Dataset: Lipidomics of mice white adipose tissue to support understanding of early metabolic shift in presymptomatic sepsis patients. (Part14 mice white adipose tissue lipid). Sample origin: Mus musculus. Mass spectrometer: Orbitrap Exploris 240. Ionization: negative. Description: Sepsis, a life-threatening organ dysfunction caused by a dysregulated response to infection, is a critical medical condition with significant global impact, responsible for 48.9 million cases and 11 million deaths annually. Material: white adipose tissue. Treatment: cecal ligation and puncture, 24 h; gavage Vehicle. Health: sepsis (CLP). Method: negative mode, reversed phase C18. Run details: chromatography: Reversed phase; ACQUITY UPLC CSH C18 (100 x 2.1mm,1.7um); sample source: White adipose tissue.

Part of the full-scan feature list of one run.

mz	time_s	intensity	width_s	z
796.598	496	4.3e5	8	-
790.540	496	1.6e5	4	-
716.514	497	9.5e5	9	-
881.193	497	2.8e5	7	1
570.086	497	1.7e5	8	1
845.470	497	1.7e5	12	-
204.974	497	1.6e5	52	-
854.591	498	6.9e5	10	1
912.453	498	1.9e5	11	-
521.083	498	8.2e5	9	1
878.551	498	2.4e5	10	-
782.495	499	5.7e5	9	1
879.194	499	3.9e5	8	1
844.466	499	3.8e5	10	-
717.517	499	1.7e5	8	-
850.482	499	1.6e5	10	1
595.099	500	1.9e5	7	1
757.191	500	1.6e5	8	1
820.188	500	1.4e5	10	1
445.085	500	1.3e5	9	1
940.523	500	1.3e5	8	-
790.560	501	1.8e5	11	-
795.166	501	1.5e5	8	1
794.170	501	1.3e5	7	-
626.252	501	1.3e5	26	-
239.949	502	4.5e5	26	-
1087.128	502	1.9e5	9	1
1085.128	502	1.8e5	9	-
902.113	502	4.2e5	9	1
892.085	502	3.1e5	9	1
227.894	502	1.4e5	29	-
793.168	502	1.4e5	7	-
891.436	502	1.4e5	9	-
876.469	503	5.5e5	9	1
814.500	504	8.6e5	9	1
938.182	504	4.5e5	7	1
937.181	504	4.4e5	7	-
636.278	504	3.4e5	8	1
1086.130	504	1.7e5	9	-
491.359	504	1.7e5	20	1
421.226	504	1.4e5	23	1
892.441	504	1.3e5	9	-
1006.427	504	1.6e5	8	1
804.471	504	1.6e5	8	-
944.457	505	2.8e5	9	1
882.487	505	2.2e5	9	1
1007.152	505	1.3e5	11	-
636.482	506	2.3e5	7	1
558.465	506	1.3e5	7	1
215.868	506	5.4e5	92	-
568.495	506	4.1e5	8	1
993.073	506	1.5e5	8	-
893.155	507	6.7e5	11	1
899.565	507	2.9e5	8	1
992.072	507	1.5e5	9	-
1008.151	507	1.3e5	8	1
929.132	508	1.3e5	10	1
231.918	508	2.3e5	90	-
818.158	510	1.7e5	11	1
727.108	510	1.3e5	9	1
817.157	511	2.0e5	12	-
677.480	512	3.0e5	9	1
748.309	512	1.0e6	10	1
758.338	512	5.5e5	9	1
745.468	512	2.9e5	9	1
776.522	512	2.3e5	9	1
749.442	512	2.1e5	9	1
229.921	513	3.4e5	90	-
752.304	514	3.4e5	10	1
885.446	514	1.4e5	9	-
838.490	514	1.4e5	10	1
886.453	514	1.3e5	9	-
808.510	514	8.6e5	10	1
840.575	514	5.5e5	10	1
938.468	514	3.0e5	10	1
876.500	514	2.3e5	9	1
221.842	515	6.0e5	91	-
870.480	515	5.5e5	10	1
953.122	515	3.4e5	8	1
816.576	515	2.1e5	9	1
956.120	515	1.8e5	7	1
1000.439	515	1.5e5	10	1
812.543	516	1.0e6	9	1
836.541	516	4.5e5	11	1
492.109	516	2.6e5	24	-
494.106	516	2.4e5	26	-
798.481	516	1.6e5	9	1
1118.009	516	1.5e5	8	1
308.908	516	1.4e5	77	-
217.866	517	3.7e5	93	-
219.845	518	9.1e5	78	-
840.515	518	1.3e5	10	1
257.819	518	2.0e5	50	-
255.822	519	2.1e5	74	-
221.889	522	1.5e5	39	-
722.513	523	2.1e5	9	1
1107.980	524	1.5e5	17	1
812.582	526	6.3e5	11	1
786.566	526	3.4e5	10	1
748.528	528	3.1e5	10	1
